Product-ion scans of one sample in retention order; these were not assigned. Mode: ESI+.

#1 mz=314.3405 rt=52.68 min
# major [>40%]
296.347 314.338
# minor [<10%]
254.111 297.206

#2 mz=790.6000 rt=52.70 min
# major [>40%]
605.609
# moderate [10-40%]
603.642 604.628 732.646 772.685
# minor [<10%]
184.020

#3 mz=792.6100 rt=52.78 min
# major [>40%]
607.659 774.716
# moderate [10-40%]
184.034 605.682 606.649 609.658 647.582 651.671 707.679 733.524 734.749
# minor [<10%]
185.071 522.449 604.733 634.513 746.797 758.740 775.672

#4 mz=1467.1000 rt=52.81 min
# major [>40%]
732.737 733.724 734.681
# moderate [10-40%]
735.652 747.707
# minor [<10%]
746.688 748.682 915.766 916.787 917.776 1407.315 1408.250

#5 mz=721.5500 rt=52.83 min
# major [>40%]
184.067
# moderate [10-40%]
185.087 647.435 661.512 662.601 665.556 702.926 703.744
# minor [<10%]
186.126 198.158 245.167 536.705 538.608 559.705 580.618 581.619 596.636 663.645

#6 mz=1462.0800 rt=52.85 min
# major [>40%]
706.624 730.655 732.676 756.684
# moderate [10-40%]
720.636 729.746 744.804 746.646 770.653
# minor [<10%]
728.724 733.763 755.709 889.804 913.805 915.827 916.787 939.810 1403.337

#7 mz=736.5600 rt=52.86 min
# major [>40%]
184.073 185.076 186.077
# moderate [10-40%]
187.081

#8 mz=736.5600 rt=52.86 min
# major [>40%]
184.112 185.075 186.099
# moderate [10-40%]
187.074 595.687
# minor [<10%]
624.779 693.594 718.826

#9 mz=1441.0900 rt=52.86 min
# major [>40%]
706.673 707.684 708.675 732.703 733.704 734.704
# moderate [10-40%]
709.672 721.764 722.762 735.676 747.690 748.702 1381.287
# minor [<10%]
720.882 746.702 891.778 916.866 917.759

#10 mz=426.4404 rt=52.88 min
# major [>40%]
408.474
# moderate [10-40%]
370.444 396.438
# minor [<10%]
272.330 296.362 300.340 380.406 391.473

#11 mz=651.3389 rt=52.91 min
# major [>40%]
295.285 634.268
# moderate [10-40%]
322.039 594.522 595.449 632.688
# minor [<10%]
184.088 296.121 591.638 592.657 593.554

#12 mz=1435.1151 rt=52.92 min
# major [>40%]
703.670 732.642 915.718
# moderate [10-40%]
746.733
# minor [<10%]
685.768 702.702 717.685 733.629 835.823 886.826 916.735

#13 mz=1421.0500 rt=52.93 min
# major [>40%]
688.633 689.635 732.757 733.661
# moderate [10-40%]
703.751 746.463 747.714 915.841
# minor [<10%]
690.563 703.034 704.708 706.582 714.713 717.755 721.684 900.886 1362.328 1389.346

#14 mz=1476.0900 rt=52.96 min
# major [>40%]
732.611 744.641
# moderate [10-40%]
746.746 758.672
# minor [<10%]
706.715 733.567 734.722 742.740 744.007 745.587 770.810 915.815 927.815 1109.885 1110.652 1417.255

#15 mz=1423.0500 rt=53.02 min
# major [>40%]
690.655 691.676 732.747 733.690
# moderate [10-40%]
704.784 705.740 746.687 747.768 915.740 916.814 1364.348
# minor [<10%]
678.644 689.784 692.411 706.754 717.701 734.831 873.909

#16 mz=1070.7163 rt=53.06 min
# major [>40%]
584.683
# moderate [10-40%]
566.702 746.767 908.888
# minor [<10%]
757.719 907.034 908.258 1052.979

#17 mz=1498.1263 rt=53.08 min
# major [>40%]
732.666 766.700
# moderate [10-40%]
746.710
# minor [<10%]
733.635 767.625 780.696 915.734 949.890 1439.344

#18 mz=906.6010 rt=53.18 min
# major [>40%]
310.373 846.859 888.833
# moderate [10-40%]
222.194 308.322 418.173 648.666 728.808 731.518 755.936 761.559 766.974 832.651 848.895 854.106 875.916 879.579 889.762

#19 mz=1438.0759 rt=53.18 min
# major [>40%]
706.668 732.643
# moderate [10-40%]
720.705 746.753
# minor [<10%]
704.751 706.011 707.498 733.718 889.795 915.757 1379.191

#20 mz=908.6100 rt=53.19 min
# major [>40%]
722.576
# moderate [10-40%]
364.254 584.747 890.618
# minor [<10%]
359.382 585.740 603.596 648.704 671.507 723.526 738.729 788.575 848.889 850.851 873.078 873.877 876.803 891.472

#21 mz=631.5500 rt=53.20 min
# major [>40%]
272.263 342.387 345.321 346.402 347.285 613.692
# moderate [10-40%]
177.112 178.119 189.197 267.273 268.309 271.229 290.309 341.332 343.414 557.582 575.667 612.867

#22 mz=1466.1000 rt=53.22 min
# major [>40%]
732.674 733.664
# moderate [10-40%]
734.632 746.660 747.706
# minor [<10%]
748.733 915.834 916.719 1406.275 1407.196

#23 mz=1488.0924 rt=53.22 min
# major [>40%]
732.659 756.643
# moderate [10-40%]
746.712 755.723 770.692
# minor [<10%]
706.621 754.667 782.748 841.758 915.726 939.778 1429.261

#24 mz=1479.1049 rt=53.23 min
# major [>40%]
732.810 733.819 734.661 744.790 745.635 746.722
# moderate [10-40%]
735.650 747.622 759.771 760.787 771.777
# minor [<10%]
707.598 720.800 773.915 818.737 914.856 916.588 1222.381

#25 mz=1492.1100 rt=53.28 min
# major [>40%]
732.710 733.689 758.705 759.713
# moderate [10-40%]
734.660 746.727 747.686 760.680 772.655 773.675
# minor [<10%]
748.722 758.026 915.725 916.848 941.809 942.874 1432.235 1433.289

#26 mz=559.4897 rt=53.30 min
# major [>40%]
447.463
# moderate [10-40%]
405.437
# minor [<10%]
448.388 487.542 541.581 544.551

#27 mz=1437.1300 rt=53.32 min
# major [>40%]
705.713 732.696 915.753
# minor [<10%]
703.810 704.728 706.788 719.768 733.658 746.713 888.949 916.773 917.726 1378.432

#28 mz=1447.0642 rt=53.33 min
# major [>40%]
714.778 715.628 732.719 733.764
# moderate [10-40%]
705.818 728.739 747.808 758.813 759.754 897.720 925.967 1388.214
# minor [<10%]
690.641 716.294 742.603 746.770 915.847 928.050

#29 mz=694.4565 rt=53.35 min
# major [>40%]
676.815 677.605
# moderate [10-40%]
184.165 283.340 309.333 636.629 637.759 638.684 658.751 659.806 675.827
# minor [<10%]
186.078 295.324 337.779 437.520 476.337 618.884 685.447

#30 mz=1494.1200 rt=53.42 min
# major [>40%]
733.685 734.664 759.699 760.690 761.665
# moderate [10-40%]
732.671 735.645 747.682 748.707 758.698 773.729 774.722
# minor [<10%]
736.678 762.636 775.739 917.792 943.780 1434.256

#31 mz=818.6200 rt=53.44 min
# major [>40%]
184.073
# moderate [10-40%]
185.077 186.078
# minor [<10%]
124.999 160.880 167.066 330.690 333.095 533.416 577.921 598.382 688.836 724.494 744.378

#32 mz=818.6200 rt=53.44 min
# major [>40%]
184.075 733.661 760.714 800.749
# moderate [10-40%]
185.118 518.480 631.844 633.663 732.885 747.792 758.683 759.713 801.863
# minor [<10%]
559.381 647.625 677.813 734.481 785.436

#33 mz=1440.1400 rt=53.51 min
# major [>40%]
706.745 707.719 732.729 733.717 734.704 916.803 917.805
# moderate [10-40%]
705.779 708.745 735.724 747.716 915.811 918.794
# minor [<10%]
720.763 721.816 746.701 748.796 1380.371

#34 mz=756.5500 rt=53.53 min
# major [>40%]
184.089 696.599
# moderate [10-40%]
572.658 697.584
# minor [<10%]
573.594 695.660

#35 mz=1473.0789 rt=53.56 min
# major [>40%]
714.693 715.676 758.792 759.791
# moderate [10-40%]
732.699 733.734 740.720 741.730 1414.316
# minor [<10%]
729.674 754.644 755.727 767.680 768.644 772.782 773.622 897.793 1413.365

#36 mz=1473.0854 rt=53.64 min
# major [>40%]
716.697 717.669 758.744 759.752
# moderate [10-40%]
732.785 733.657 742.723 743.746 772.767 941.774 1416.304
# minor [<10%]
715.788 730.819 770.666 773.739 899.786 915.845 1415.335

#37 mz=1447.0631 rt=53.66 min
# major [>40%]
716.734 717.747 732.738 733.693
# moderate [10-40%]
690.716 691.751 716.049 744.665 746.692 758.707 759.753 915.820
# minor [<10%]
730.740 731.825 734.589 742.790 1389.234 1390.262

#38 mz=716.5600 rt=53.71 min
# major [>40%]
184.074 574.652 575.626
# moderate [10-40%]
573.633
# minor [<10%]
185.066 576.569 698.756

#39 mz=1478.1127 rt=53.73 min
# major [>40%]
720.679 758.786
# moderate [10-40%]
734.818 746.809 772.689
# minor [<10%]
549.623 717.710 718.760 732.798 733.911 744.698 745.679 759.721 760.743 903.827 941.761 942.795 1419.250

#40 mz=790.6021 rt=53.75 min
# major [>40%]
605.706 732.691
# moderate [10-40%]
603.679 604.687
# minor [<10%]
184.108 606.722 732.071 772.684

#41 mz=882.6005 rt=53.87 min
# major [>40%]
308.085 696.604
# moderate [10-40%]
309.358 364.370 595.770 599.594 641.705 697.774 742.346 742.951 743.837 769.683 770.800 822.576 824.846 864.789 865.857 873.315

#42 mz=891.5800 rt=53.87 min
# major [>40%]
760.744
# moderate [10-40%]
758.750 759.700
# minor [<10%]
630.912 631.777 859.847 874.028

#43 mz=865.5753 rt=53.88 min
# major [>40%]
733.695 734.683
# moderate [10-40%]
732.766
# minor [<10%]
605.745 680.570 847.570

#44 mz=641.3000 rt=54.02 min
# major [>40%]
267.284 624.242
# moderate [10-40%]
340.042
# minor [<10%]
585.502 622.742

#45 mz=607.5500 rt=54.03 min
# major [>40%]
551.413
# moderate [10-40%]
265.269 266.270 550.449
# minor [<10%]
248.263 267.246 268.243 321.285 322.318 323.391 495.383 532.591 533.593 552.376 589.720

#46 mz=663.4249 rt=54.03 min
# major [>40%]
495.265 551.330 607.392
# moderate [10-40%]
307.263 308.266 522.523 550.315
# minor [<10%]
149.096 184.073 298.158 309.279 403.236 439.201 494.246 503.199 549.304 551.254 606.375

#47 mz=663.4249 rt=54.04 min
# major [>40%]
607.446
# moderate [10-40%]
307.222 551.418 606.483 645.659
# minor [<10%]
308.301 522.653 533.482 534.482 550.525 603.616 605.569 608.337 631.696 644.680

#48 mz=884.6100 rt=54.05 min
# major [>40%]
690.736 824.667 866.920
# moderate [10-40%]
307.264 308.206 309.350 341.014 342.373 352.281 559.591 698.649 699.817 745.827 771.903 772.780 779.074 826.720 867.970

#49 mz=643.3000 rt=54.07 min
# major [>40%]
626.282
# moderate [10-40%]
267.270 342.144 624.896
# minor [<10%]
153.137 340.090 341.162 512.680 586.602

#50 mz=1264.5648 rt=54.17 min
# major [>40%]
520.864 613.684 676.481 690.532 758.645 783.859 1061.990 1066.161 1126.206 1152.963 1220.292 1247.154
# moderate [10-40%]
708.784 773.695 876.859 971.695 1004.811 1205.146

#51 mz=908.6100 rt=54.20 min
# major [>40%]
584.625 722.607
# moderate [10-40%]
585.645 714.652 723.583 850.828 890.853
# minor [<10%]
349.301 357.110 390.399 429.256 561.725 597.677 702.556 746.886 767.701 769.952 796.940

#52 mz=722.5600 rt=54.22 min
# major [>40%]
184.069
# moderate [10-40%]
185.023 597.596 598.592
# minor [<10%]
185.987 255.225

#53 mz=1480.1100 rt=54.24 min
# major [>40%]
720.778 721.786 758.797 759.790
# moderate [10-40%]
722.788 760.779 772.808 773.817
# minor [<10%]
734.782 735.802 747.790 774.872 903.838 904.877 942.018 942.924 1420.326 1421.421

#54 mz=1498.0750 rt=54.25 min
# major [>40%]
740.755 758.677 759.715
# moderate [10-40%]
714.689 741.783 766.817 784.748 785.719
# minor [<10%]
732.630 733.719 754.762 755.797 767.738 772.896 781.845 792.780 1439.419 1440.226

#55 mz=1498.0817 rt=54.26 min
# major [>40%]
758.631
# moderate [10-40%]
740.777 781.780 784.683 1439.365
# minor [<10%]
690.470 714.664 732.595 754.736 766.817 772.662 780.759 782.805 792.680 923.773 941.848 1438.349 1480.323

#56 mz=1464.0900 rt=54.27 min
# major [>40%]
732.660 758.677
# moderate [10-40%]
705.644 706.673 746.661 759.643 941.705 942.788
# minor [<10%]
704.582 720.780 733.721 760.742 772.699 915.792 943.756 1405.349

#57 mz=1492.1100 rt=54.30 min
# major [>40%]
732.718 733.716 758.732 759.721
# moderate [10-40%]
734.723 746.732 747.719 760.717 772.731 773.759
# minor [<10%]
748.666 774.773 915.738 916.786 941.811 942.823 1432.305 1433.426

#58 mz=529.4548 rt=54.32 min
# major [>40%]
473.534 511.568
# moderate [10-40%]
217.136 403.489 466.708 483.590 510.714
# minor [<10%]
220.223 259.253 283.186 310.387 417.416 471.461 472.535 482.581 486.658 492.819 493.707

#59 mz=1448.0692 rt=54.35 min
# major [>40%]
690.704 758.703
# moderate [10-40%]
704.704 772.753
# minor [<10%]
716.709 732.701 733.775 941.960 1389.404

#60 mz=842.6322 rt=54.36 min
# major [>40%]
657.735
# moderate [10-40%]
184.037 655.719 656.746 824.896
# minor [<10%]
587.710 629.694 782.834 783.698 784.878 825.799

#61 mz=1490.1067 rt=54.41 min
# major [>40%]
732.635 758.674
# moderate [10-40%]
746.685 772.732
# minor [<10%]
733.419 759.589 915.777 941.816 1431.257

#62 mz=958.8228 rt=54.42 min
# major [>40%]
756.776 757.693
# moderate [10-40%]
605.741 845.880 846.896 923.653 940.799 941.692
# minor [<10%]
374.261 537.731 688.640 744.732 785.827 860.865 864.705 900.937 926.865 939.785

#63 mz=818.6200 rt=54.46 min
# major [>40%]
184.027
# moderate [10-40%]
633.640 800.837
# minor [<10%]
606.680 631.755 632.762 759.724 760.711

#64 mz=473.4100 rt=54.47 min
# major [>40%]
135.046 360.339 361.318 454.487 455.476
# moderate [10-40%]
132.094 135.992 137.009 177.111 247.157 248.140 249.150 359.295 417.331
# minor [<10%]
183.201 351.437 415.507 456.438

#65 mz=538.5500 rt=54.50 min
# major [>40%]
520.876 521.590
# moderate [10-40%]
505.186
# minor [<10%]
268.309 281.104 282.274 283.137 296.370 310.327 482.498 503.573 506.202 519.710 522.219

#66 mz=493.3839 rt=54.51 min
# major [>40%]
381.304 475.519
# moderate [10-40%]
264.298 437.387 474.571
# minor [<10%]
109.045 123.141 153.110 179.167 265.268 382.291 434.497 436.671 476.510

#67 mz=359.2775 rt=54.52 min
# major [>40%]
134.974 247.091
# moderate [10-40%]
89.116 191.172 201.250 267.246 303.193
# minor [<10%]
97.030 107.078 121.133 131.124 145.127 149.150 173.115 195.137 289.024 290.251 304.178

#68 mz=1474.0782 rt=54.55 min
# major [>40%]
716.661 758.645 784.737
# moderate [10-40%]
690.646 730.586 798.770 941.839
# minor [<10%]
704.710 732.757 741.738 742.808 746.977 759.712 772.704 783.607 899.889 967.881 1415.269

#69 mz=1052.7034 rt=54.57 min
# major [>40%]
548.648 1034.870
# moderate [10-40%]
269.338 309.364 872.814
# minor [<10%]
530.670 566.683 710.766 727.650 890.792 894.767 940.994 1033.981 1036.030

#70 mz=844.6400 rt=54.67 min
# major [>40%]
184.100 659.724 759.764 826.824
# moderate [10-40%]
185.124 246.209 502.502 574.450 632.828 657.725 658.633 676.497 758.806 784.914 785.795 786.674 827.855
# minor [<10%]
798.946

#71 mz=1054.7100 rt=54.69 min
# major [>40%]
1036.863
# moderate [10-40%]
549.642 550.687
# minor [<10%]
269.257 309.337 498.715 548.671 567.833 711.826 730.776 768.868 769.609 873.855 874.750 892.789 900.973 942.944 1022.878

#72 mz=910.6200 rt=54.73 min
# major [>40%]
724.627
# moderate [10-40%]
364.379 716.581 725.600
# minor [<10%]
308.138 335.397 377.404 390.319 558.262 583.586 599.656 722.724 723.803 740.604 852.782 892.869

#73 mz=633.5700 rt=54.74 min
# major [>40%]
291.299 292.302 293.315 347.340 348.331 349.339 559.595
# moderate [10-40%]
191.147 192.238 249.296 267.291 268.273 269.276 273.329 274.324 558.739 577.576 615.754

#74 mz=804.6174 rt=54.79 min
# major [>40%]
184.046
# moderate [10-40%]
605.727 619.671 745.544 786.751
# minor [<10%]
246.109 247.129 397.444 504.529 522.341 540.500 616.757 618.770 621.730 663.727 746.663 787.838

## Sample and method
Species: Homo sapiens
Acquired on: LTQ Orbitrap Velos
Study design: Lipidomics of primary human airway epithelial cells infected with icMERS-CoV or mock-infected, sampled over a 0-48 h time course. The study asks how the host lipid profile changes during coronavirus infection.
Preparation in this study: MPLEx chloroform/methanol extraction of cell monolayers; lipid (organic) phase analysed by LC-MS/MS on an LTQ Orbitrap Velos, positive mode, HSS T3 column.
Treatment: mock infection
Method: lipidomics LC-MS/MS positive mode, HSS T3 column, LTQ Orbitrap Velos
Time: 0 h
Material: primary human airway epithelial cells
Study: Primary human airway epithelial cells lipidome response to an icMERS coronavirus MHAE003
